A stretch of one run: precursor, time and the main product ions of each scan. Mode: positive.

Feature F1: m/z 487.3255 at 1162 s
mass;int
143.8917;22
199.1764;26
202.1879;50
234.0844;24
257.0035;22
257.0771;22
257.0852;30
257.1328;30
269.8064;25
284.0670;76
308.9443;21
329.2508;30
389.8060;59
445.2783;1000
446.2814;235
448.1497;39
460.9013;22
485.5420;28

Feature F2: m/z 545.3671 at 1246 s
mass;int
173.2192;43
202.1876;52
202.1983;33
257.0451;47
257.0747;38
257.1135;39
257.1305;44
284.0670;114
329.2591;49
335.2058;43
389.8430;74
408.2758;36
418.7258;46
448.1623;63
466.1122;36
472.6994;52
503.3203;1000
504.3234;222

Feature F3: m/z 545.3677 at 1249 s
mass;int
173.2206;55
202.1882;75
252.0801;49
257.0531;50
257.0720;39
257.1232;34
284.0670;117
309.1354;34
329.2496;51
335.2144;34
389.8358;86
417.7684;34
418.7241;45
448.1417;42
472.7009;46
503.3207;1000
504.3241;263
516.1769;34

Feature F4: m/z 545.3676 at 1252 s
mass;int
173.2109;59
199.1617;35
202.1387;35
202.1895;57
252.0625;48
257.0457;45
257.0832;42
263.7567;46
284.0673;119
299.8841;36
329.2251;42
335.1879;45
389.8327;96
448.1136;42
472.6704;48
503.3206;1000
504.3237;247
537.7838;41

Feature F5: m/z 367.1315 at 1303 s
mass;int
175.9026;15
193.9706;18
199.2019;24
202.1867;39
213.0026;18
247.0738;1000
248.0770;109
252.1144;28
255.2185;16
257.0058;25
257.0641;16
257.1317;22
259.2062;17
265.0845;30
283.1412;18
284.0673;57
302.2983;17
309.1874;17

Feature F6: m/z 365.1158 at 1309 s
mass;int
92.0521;49
158.1167;44
160.1887;50
173.2210;56
202.1840;89
233.0146;44
247.0738;1000
248.0773;91
252.1058;68
256.7194;58
257.0244;71
257.0565;60
257.0850;66
257.1350;61
276.3412;46
284.0670;164
298.2614;45
324.0051;54

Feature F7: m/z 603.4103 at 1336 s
mass;int
155.8939;44
186.2076;43
199.2361;62
202.1850;79
252.1595;57
256.9654;49
257.0575;81
284.0669;164
383.1281;43
389.8194;121
417.3319;46
431.6640;44
448.2782;72
472.6742;66
502.7932;46
561.3620;1000
562.3658;281
584.3790;41

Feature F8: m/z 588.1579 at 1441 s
mass;int
173.2147;69
199.2124;94
202.1847;137
252.1286;73
256.9883;70
257.0098;69
257.0740;92
257.1255;69
284.0673;241
297.3591;72
329.3097;113
366.1543;72
373.3651;81
389.8480;203
418.7121;71
448.2272;123
467.0847;1000
472.6742;92

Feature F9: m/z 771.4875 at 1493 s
mass;int
202.1823;112
257.0889;68
257.1153;88
257.1335;73
279.0700;63
284.0670;206
329.2619;73
389.8409;155
389.9080;99
408.0706;69
418.7151;92
448.1638;124
472.6872;91
507.2793;114
637.2918;62
645.3533;181
685.3774;1000
686.3807;296

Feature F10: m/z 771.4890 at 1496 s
mass;int
202.1304;86
202.1830;125
257.0238;75
257.1192;78
257.1551;100
284.0662;227
329.2642;81
389.8045;89
389.8543;146
389.8802;100
418.6883;92
448.1733;103
472.6584;88
507.2776;193
523.2733;111
645.3584;152
685.3784;1000
686.3806;323

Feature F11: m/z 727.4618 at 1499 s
mass;int
202.1842;69
250.0244;61
257.0403;58
284.0659;150
335.2153;51
375.2005;59
389.8585;118
435.2193;64
448.1937;66
463.2518;116
472.7033;62
479.2471;66
507.2798;59
601.3202;104
641.3514;1000
642.3567;288
645.4011;81
655.3660;55

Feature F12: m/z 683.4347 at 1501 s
mass;int
202.1830;99
243.1210;72
252.0894;78
257.1306;59
284.0668;177
329.2598;61
389.8703;132
419.2259;117
435.2207;73
448.1558;90
472.6889;58
537.8203;56
557.2937;106
597.3257;1000
598.3289;292
611.3420;74
645.3489;85
650.4286;62

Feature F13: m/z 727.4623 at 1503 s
mass;int
199.1759;65
202.1884;84
257.0280;58
257.0629;62
284.0671;187
287.1473;90
375.1996;84
389.8353;136
448.1465;62
463.2527;208
479.2474;72
482.3636;59
601.3210;115
641.3511;1000
642.3566;366
645.3293;83
645.4883;55
655.3691;58

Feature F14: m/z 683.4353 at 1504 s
mass;int
202.1815;68
243.1231;46
284.0666;134
287.1465;52
329.2419;57
331.1750;62
389.8043;45
389.8465;74
418.6794;48
419.2261;153
435.2195;78
448.1337;62
537.7661;59
557.2937;117
597.3256;1000
598.3290;263
611.3438;55
645.3116;112

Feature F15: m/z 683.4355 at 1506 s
mass;int
199.1684;43
202.1798;63
243.1211;47
252.0728;53
271.1534;59
284.0670;148
287.1495;43
329.2362;58
331.1743;53
389.8341;76
418.6915;42
419.2263;166
435.2199;51
557.2919;140
597.3253;1000
598.3290;329
611.3411;75
645.3045;81

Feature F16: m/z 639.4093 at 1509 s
mass;int
199.1983;53
202.1848;74
243.1203;47
257.0361;59
284.0674;151
287.1477;71
317.9822;48
375.2002;165
389.8437;116
391.1969;60
418.6955;66
448.1921;64
513.2689;172
531.7903;46
553.2991;1000
554.3034;333
567.3165;88
617.3646;57

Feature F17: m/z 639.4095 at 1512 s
mass;int
199.1835;53
202.1848;74
252.0926;46
257.1660;57
271.1532;47
284.0672;131
287.1476;107
335.1897;50
375.1988;113
389.8739;103
419.2274;53
448.1615;68
513.2684;160
514.2725;70
534.0924;47
553.2995;1000
554.3023;230
567.3177;74

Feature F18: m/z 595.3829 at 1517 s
mass;int
199.1792;65
202.1884;80
243.1207;69
257.0500;50
284.0664;161
329.2573;78
331.1739;96
340.8423;47
347.1691;49
389.8409;94
448.1545;91
469.2417;184
470.2430;64
509.2735;1000
510.2772;223
512.3391;52
523.2894;74
537.7963;50

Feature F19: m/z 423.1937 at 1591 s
mass;int
169.0134;45
199.2106;54
202.1848;86
252.1251;50
256.9529;51
257.0369;51
257.0559;94
275.1051;876
276.1094;129
284.0667;174
284.1653;58
303.1366;1000
304.1408;96
329.3088;57
333.1172;42
335.2103;61
392.8382;47
418.7247;63

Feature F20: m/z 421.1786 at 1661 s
mass;int
123.8288;56
131.0497;321
133.0655;163
140.0936;58
166.0082;54
199.2000;66
202.1830;149
206.1586;55
257.0199;73
257.0740;73
277.1596;1000
278.1636;181
280.9558;54
283.9651;57
284.0673;213
299.1419;150
329.2865;65
389.8355;153

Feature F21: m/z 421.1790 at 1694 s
mass;int
202.1803;74
239.1492;155
252.0747;41
256.9727;43
257.0196;52
257.0463;44
261.0860;40
275.1365;38
277.1598;375
284.0670;127
289.8707;36
299.1416;1000
300.1460;113
317.1515;120
329.2424;70
389.8310;52
389.8556;86
418.7310;63

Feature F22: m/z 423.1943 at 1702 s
mass;int
133.0655;495
134.8989;42
156.9203;46
173.2003;54
187.8027;45
199.1531;55
202.1754;70
257.1501;48
257.9038;42
279.1751;1000
280.1788;119
284.0661;171
300.1449;65
301.1566;168
328.8872;47
329.2132;56
389.8627;97
418.7479;64

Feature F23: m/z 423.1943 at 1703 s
mass;int
133.0654;589
134.0685;35
159.1492;27
173.2027;29
199.1530;34
202.1757;48
257.1376;33
279.1751;1000
280.1783;198
284.0671;92
301.1573;214
302.1595;52
317.0710;29
319.1686;64
329.2116;37
365.1949;122
389.8440;64
415.4351;27

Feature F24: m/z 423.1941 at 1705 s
mass;int
133.0654;525
134.0688;24
199.1554;18
202.1761;24
252.0542;17
256.9768;17
257.0602;22
257.1042;17
279.1751;1000
280.1786;115
284.0671;62
301.1573;202
302.1614;29
319.1687;54
329.2175;21
389.8481;46
389.8953;26
418.7367;24

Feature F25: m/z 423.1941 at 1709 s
mass;int
133.0654;566
134.0687;45
199.1637;20
202.1775;37
257.1188;29
257.2783;20
279.1750;1000
280.1784;194
281.1806;16
284.0663;48
301.1572;226
302.1602;31
319.1678;51
329.2289;19
344.3977;16
365.1946;69
389.8426;33
418.7486;20

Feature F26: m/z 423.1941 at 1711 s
mass;int
133.0654;510
134.0688;53
158.8420;21
202.1768;37
252.0807;28
256.9328;27
257.0459;34
279.1750;1000
280.1783;167
284.0668;68
301.1575;229
319.1673;38
329.2467;32
365.1947;85
379.1069;22
389.8443;51
393.8449;25
418.7065;25

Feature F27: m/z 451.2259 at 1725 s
mass;int
173.1986;53
202.1769;75
208.9052;41
228.7710;40
257.0621;50
257.0901;38
257.1371;42
257.2095;47
284.0667;132
303.1366;506
304.1399;1000
305.1440;94
329.2462;42
331.1683;96
389.6930;51
389.8345;103
400.3063;46
448.1387;52

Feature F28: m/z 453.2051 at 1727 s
mass;int
173.1982;79
199.1862;79
201.2104;58
201.9237;48
202.1799;122
252.0925;71
256.9686;96
257.0714;62
284.0664;214
303.1367;496
304.1397;1000
329.2654;62
331.1660;133
388.2623;56
389.8251;155
418.7401;47
418.7622;100
448.1672;73

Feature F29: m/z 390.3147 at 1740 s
mass;int
96.0071;35
121.8441;27
126.8606;34
159.1061;29
202.1785;68
218.9998;32
256.9178;33
257.0891;34
284.0663;121
301.2885;52
316.1661;34
319.3011;112
320.7816;31
335.1934;34
336.3271;1000
354.3375;240
356.2137;32

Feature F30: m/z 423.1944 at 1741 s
mass;int
133.0655;14
173.0968;27
199.1738;10
202.1828;19
252.0816;12
279.1752;368
280.1787;26
284.0677;35
301.1573;1000
302.1602;71
319.1678;119
329.2492;15
342.1853;18
389.8376;26
418.7076;13

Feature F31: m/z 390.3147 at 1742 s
mass;int
126.8596;28
143.8969;36
166.0540;27
186.9373;30
188.7938;33
202.1779;75
221.9896;36
228.7658;31
244.8134;29
257.0355;43
257.0997;30
284.0659;136
301.2899;76
319.2999;141
329.2297;43
336.3269;1000
345.9854;52
354.3372;312

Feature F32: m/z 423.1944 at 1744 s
mass;int
133.0657;16
173.0965;26
202.1300;15
202.1814;21
256.9635;12
257.0042;18
257.0602;12
257.0798;14
279.1751;385
280.1786;36
284.0672;38
301.1572;1000
302.1606;78
319.1677;75
342.1846;18
389.8301;21
389.8539;22
389.8799;18

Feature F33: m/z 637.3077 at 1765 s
mass;int
199.1528;65
202.1780;94
228.7465;79
252.0526;66
257.1374;116
257.2189;70
284.0673;216
329.2131;78
366.2303;60
389.8911;151
418.7055;59
448.0938;94
472.6854;83
503.0039;59
525.1804;271
526.1796;91
581.2440;1000
582.2482;216

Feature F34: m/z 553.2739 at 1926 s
mass;int
176.0248;63
199.1817;75
202.1770;113
252.0903;99
257.0228;69
257.0607;70
284.0665;210
329.2609;116
341.8388;72
385.3239;63
389.8299;113
389.8596;102
403.8507;63
418.7245;82
431.2356;1000
432.2395;301
448.1606;144
524.1960;74

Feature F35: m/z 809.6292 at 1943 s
mass;int
250.0193;27
256.9520;25
257.0385;32
257.1330;36
284.0667;70
389.8339;65
448.1666;37
472.6883;31
527.3716;1000
528.3756;234
537.8160;34
584.8239;26
603.5355;86
604.5375;29
625.5175;313
626.5214;109
645.0317;26
645.3591;53

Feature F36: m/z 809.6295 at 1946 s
mass;int
252.0886;27
257.0698;28
257.1034;36
284.0664;74
334.4043;26
389.8018;44
389.8246;41
389.8461;28
448.1565;36
486.3294;24
527.3715;1000
528.3752;240
603.5376;125
604.5366;29
625.5180;299
626.5209;124
645.3461;69
782.6719;26

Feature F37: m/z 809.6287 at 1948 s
mass;int
252.0932;27
257.0146;27
284.0671;63
329.2666;34
389.7937;28
389.8304;50
389.8788;27
448.1682;39
472.7107;41
527.3715;1000
528.3754;248
565.6298;25
603.5363;80
604.5387;25
625.5175;335
626.5215;116
642.7958;28
645.3572;66

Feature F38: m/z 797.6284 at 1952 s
mass;int
216.2519;44
252.1054;45
257.0979;91
257.1631;45
284.0665;135
329.2844;47
389.8328;116
448.1906;76
472.6964;46
515.3718;1000
516.3752;261
538.2039;49
584.6891;48
603.5333;120
617.4032;46
625.5181;464
626.5228;118
645.3911;113

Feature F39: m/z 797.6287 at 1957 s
mass;int
252.1175;67
257.0874;71
257.1983;72
257.2467;70
284.0664;214
329.2939;73
367.0909;67
389.8086;159
418.7362;108
448.2086;143
472.7108;86
515.3723;1000
516.3759;244
537.8443;90
619.6907;72
625.5180;471
626.5189;122
645.4202;142

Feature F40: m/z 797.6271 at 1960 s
mass;int
252.1116;68
257.1545;83
257.1724;90
284.0674;230
284.1606;74
329.2879;78
389.8166;180
418.7282;81
472.7114;93
481.1206;68
515.3721;1000
516.3751;315
537.8360;75
603.5355;121
614.2668;75
625.5171;325
626.5175;103
645.3932;145

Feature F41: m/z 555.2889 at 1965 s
mass;int
173.1826;50
202.1789;53
249.9583;37
252.0832;36
257.0731;32
257.1124;53
257.2477;33
284.0667;131
286.1039;32
329.2483;44
389.8119;90
418.7456;38
433.2513;1000
434.2548;269
448.1389;55
472.6935;40
472.7268;36
507.8820;33

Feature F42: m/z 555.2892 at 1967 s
mass;int
156.9578;34
202.1784;81
252.0723;59
257.0067;52
273.0879;35
284.0662;106
329.2346;61
344.8263;35
376.6910;34
389.8096;49
389.8329;97
400.1832;40
403.8152;39
418.7170;48
433.2512;1000
434.2543;292
448.1279;44
472.6912;60

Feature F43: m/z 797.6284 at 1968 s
mass;int
228.7611;66
252.0759;99
257.0554;68
257.1159;86
284.0661;216
329.2437;74
389.8423;120
389.8588;72
448.1352;88
515.3721;1000
516.3752;189
603.5348;75
604.5425;76
625.5190;336
626.5200;120
645.3141;135
793.5558;69
795.5281;71

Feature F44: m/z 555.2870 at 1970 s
mass;int
202.1810;59
228.7384;39
257.0114;48
257.0294;57
257.0744;56
284.0670;115
329.2385;64
373.4626;48
374.9016;40
389.8110;64
389.8384;80
418.6934;47
433.2513;1000
434.2549;304
448.1278;55
472.6636;48
488.6941;38
537.7941;43

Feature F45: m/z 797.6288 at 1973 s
mass;int
250.0195;69
252.0633;80
284.0665;193
389.8278;139
418.7158;91
447.9798;67
448.1089;73
458.4183;65
479.2608;67
493.3851;69
515.3723;1000
516.3748;350
537.8136;66
603.2002;65
603.5339;66
625.5190;305
626.5216;93
645.2734;146

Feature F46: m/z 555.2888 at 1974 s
mass;int
175.1452;45
199.1606;75
202.1806;90
251.8979;46
252.0618;72
256.9612;59
257.0898;49
257.1407;47
284.0667;148
329.2259;87
329.3378;46
357.6838;46
383.7474;49
389.8384;137
433.2513;1000
434.2547;360
447.2313;51
472.7028;56

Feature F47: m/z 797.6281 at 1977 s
mass;int
223.0020;47
257.1390;60
282.0815;51
284.0671;190
389.8438;119
418.6972;88
500.9170;57
515.3721;1000
516.3763;361
532.3364;55
599.0485;65
625.5183;391
626.5212;166
645.2487;99
645.4922;59
704.7238;71
752.2451;48
782.8110;55

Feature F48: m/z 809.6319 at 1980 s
mass;int
228.7573;77
252.0403;94
257.0632;63
257.0983;68
284.0671;215
326.8671;65
389.8223;190
393.9915;63
418.7248;71
448.0698;88
472.7051;75
487.4182;67
527.3717;1000
528.3747;268
625.5170;330
626.5186;84
640.4257;68
645.2180;152

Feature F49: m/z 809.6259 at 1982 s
mass;int
229.1141;73
257.0300;70
257.0693;99
284.0670;215
389.7993;95
389.8144;144
448.0849;97
468.7611;102
472.7336;73
477.3795;75
527.3715;1000
528.3755;236
537.8593;98
586.0135;71
604.5360;76
625.5179;375
645.2482;104
679.0525;68

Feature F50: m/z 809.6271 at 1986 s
mass;int
252.0734;77
257.0325;76
257.0685;99
257.0905;69
284.0674;244
329.2389;65
389.8082;64
389.8350;167
415.4160;66
468.2354;72
472.6976;116
527.3716;1000
528.3762;213
617.4009;70
625.5169;354
626.5156;102
645.3102;159
648.3745;70

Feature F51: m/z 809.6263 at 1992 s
mass;int
257.0511;74
257.0818;104
284.0673;244
300.1812;70
329.2585;86
335.2043;69
389.8003;133
389.8203;108
448.1550;122
472.6878;67
527.3716;1000
528.3753;282
548.5428;66
586.2557;67
604.5400;73
625.5199;289
626.5215;87
645.3447;142

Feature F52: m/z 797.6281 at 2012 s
mass;int
250.0266;72
252.0826;98
256.9977;75
257.0643;88
284.0667;223
329.2518;96
335.2186;77
389.8143;112
389.8550;77
418.7321;83
448.1467;111
472.7075;92
515.3719;1000
516.3764;197
603.5357;89
625.5168;403
626.5223;188
645.3350;148

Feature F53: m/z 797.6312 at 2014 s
mass;int
257.0515;77
257.0996;93
257.1185;70
284.0666;228
329.2490;105
389.8271;184
418.7206;94
448.1432;97
472.6972;112
515.3719;1000
516.3740;270
537.8265;97
580.4261;72
603.5279;71
625.5185;394
626.5198;181
645.3257;169
678.4286;71

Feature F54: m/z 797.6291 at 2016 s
mass;int
252.0695;83
257.0477;68
257.0963;62
257.1097;79
284.0663;190
329.2334;79
389.8328;155
448.1259;112
515.3718;1000
516.3746;196
603.5358;62
625.5162;293
626.5201;116
645.2982;132
685.9747;61
727.6948;61
784.0962;62
788.9075;69

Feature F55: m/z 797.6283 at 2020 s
mass;int
257.0163;69
257.0419;61
284.0670;211
284.2968;63
389.8225;109
405.3718;65
418.7483;63
472.7277;88
473.7540;66
479.4700;73
515.3723;1000
516.3748;209
567.6033;63
603.5388;106
607.1132;65
625.5182;336
626.5192;133
645.3445;128

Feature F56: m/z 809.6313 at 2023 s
mass;int
252.0919;62
257.0381;74
257.0515;57
257.0853;64
257.0972;58
284.0675;168
389.8255;116
448.1652;66
453.7641;60
472.7428;72
527.3715;1000
528.3760;222
537.8792;62
603.5378;94
625.5186;283
645.3613;130
668.6067;62
675.5084;57

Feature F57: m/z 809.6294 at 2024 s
mass;int
228.9959;61
252.1057;69
257.0569;59
257.1105;63
284.0674;217
389.8466;171
427.2194;58
448.1891;82
459.3217;63
527.3720;1000
528.3745;230
569.3339;60
603.5340;94
625.5178;328
626.5178;107
645.3928;119
722.5797;57
788.8267;62

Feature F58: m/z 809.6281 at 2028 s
mass;int
257.0482;67
257.1145;62
284.0666;183
322.2768;56
329.2628;84
389.8421;102
389.8618;83
389.8859;63
418.7215;63
448.1615;105
527.3720;1000
528.3749;231
537.8258;56
603.5393;78
625.5179;263
626.5180;126
645.3523;98
716.0363;61

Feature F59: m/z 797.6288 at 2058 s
mass;int
251.8492;70
252.0887;72
257.0477;58
257.0909;66
257.1328;73
257.1689;68
284.0665;188
290.7392;57
389.8450;151
415.7205;64
448.1581;94
515.3722;1000
516.3755;273
603.5364;83
625.5179;282
626.5250;136
645.3453;125
716.1082;73

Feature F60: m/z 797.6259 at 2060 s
mass;int
225.0760;65
257.1638;90
284.0673;200
389.8317;118
393.7236;63
420.4781;64
440.0837;76
448.1643;91
472.7189;83
515.3718;1000
516.3743;225
603.5395;101
625.5168;287
626.5267;140
645.3235;73
645.3607;96
764.5844;65
789.4828;61

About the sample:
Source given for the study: Actinobacteria
Preparation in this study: Bacterial isolates cultured, extracted, and analysed by LC-MS on a Thermo Exactive mass spectrometer with Dionex UltiMate 3000 U-HPLC.
Data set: Awakening ancient polar Actinobacteria: diversity, evolution and specialized metabolite potential
